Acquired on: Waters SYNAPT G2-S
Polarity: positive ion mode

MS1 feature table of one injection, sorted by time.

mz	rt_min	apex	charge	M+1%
919.756	1.53	5.4e2	-	-
853.753	1.59	5.4e2	-	-
1133.359	1.59	4.8e2	-	-
590.443	1.59	4.1e2	-	-
696.457	1.66	4.9e2	-	-
520.350	1.66	4.7e2	-	-
719.555	1.66	4.2e2	-	-
610.599	1.69	4.8e2	-	-
403.366	1.69	4.2e2	-	-
89.053	1.73	4.9e2	-	-
388.259	1.76	4.9e2	-	-
270.277	1.76	4.5e2	-	-
879.856	1.76	4.3e2	-	-
653.433	1.76	4.2e2	-	-
819.696	1.82	5.4e2	-	-
900.791	1.82	5.2e2	-	-
705.529	1.82	5.2e2	-	-
489.326	1.85	4.1e2	-	-
111.085	1.85	3.5e2	-	-
365.280	1.85	3.4e2	-	-
722.531	1.88	4.7e2	-	-
892.575	1.88	4.4e2	-	-
788.642	1.92	4.8e2	-	-
615.470	1.92	4.7e2	-	-
813.673	1.92	3.2e2	-	-
929.832	1.95	5.3e2	-	-
804.514	1.95	4.3e2	-	-
282.279	1.95	3.4e2	-	-
567.345	1.95	3.2e2	-	-
373.126	1.99	5.0e2	-	-
932.904	1.99	3.7e2	-	-
313.275	2.04	5.0e2	-	-
716.464	2.04	4.9e2	-	-
848.546	2.08	5.4e2	-	-
892.583	2.08	4.7e2	-	-
711.529	2.08	4.6e2	-	-
383.335	2.08	4.6e2	-	-
747.556	2.08	4.0e2	-	-
639.411	2.08	3.4e2	-	-
587.383	2.11	4.0e2	-	-
842.713	2.11	4.0e2	-	-
766.300	2.14	5.2e2	-	-
763.243	2.14	4.1e2	-	-
617.906	2.14	3.5e2	-	-
864.836	2.18	5.2e2	-	-
1059.338	2.18	5.1e2	-	-
445.131	2.18	4.0e2	-	-
601.454	2.23	5.4e2	-	-
613.205	2.23	4.2e2	-	-
417.134	2.23	3.3e2	-	-
461.159	2.27	4.7e2	-	-
162.107	2.30	4.2e2	-	-
875.770	2.30	3.4e2	-	-
226.214	2.33	3.7e2	-	-
409.282	2.37	4.8e2	-	-
726.047	2.37	4.8e2	-	-
476.315	2.37	3.8e2	-	-
608.398	2.40	5.0e2	-	-
884.756	2.40	2.6e2	-	-
497.246	2.46	5.5e2	-	-
637.989	2.46	5.4e2	-	-
286.310	2.46	4.8e2	-	-
902.801	2.46	4.3e2	-	-
590.444	2.46	4.3e2	-	-
948.331	2.46	4.0e2	-	-
332.360	2.46	3.8e2	-	-
369.355	2.49	5.4e2	-	-
306.306	2.49	4.6e2	-	-
712.232	2.49	3.2e2	-	-
836.796	2.52	4.8e2	-	-
453.217	2.52	4.5e2	-	-
834.785	2.52	4.5e2	-	-
256.260	2.52	3.4e2	-	-
610.594	2.52	2.8e2	-	-
957.859	2.56	5.4e2	-	-
885.765	2.56	5.3e2	-	-
856.721	2.56	4.7e2	-	-
947.326	2.59	4.9e2	-	-
819.717	2.59	4.1e2	-	-
391.289	2.59	3.6e2	-	-
413.273	2.62	5.4e2	-	-
346.311	2.62	4.2e2	-	-
873.300	2.62	4.0e2	-	-
666.626	2.62	3.9e2	-	-
348.329	2.68	4.5e2	-	-
476.320	2.68	4.4e2	-	-
527.412	2.68	4.1e2	-	-
431.095	2.68	3.2e2	-	-
985.320	2.71	5.2e2	-	-
907.892	2.71	4.6e2	-	-
415.042	2.71	3.7e2	-	-
201.237	2.75	5.2e2	-	-
816.683	2.75	4.9e2	-	-
827.691	2.78	5.0e2	-	-
335.344	2.81	4.7e2	-	-
541.278	2.81	4.2e2	-	-
738.259	2.85	5.0e2	-	-
660.658	2.85	4.5e2	-	-
89.053	2.85	3.8e2	-	-
760.491	2.85	3.5e2	-	-
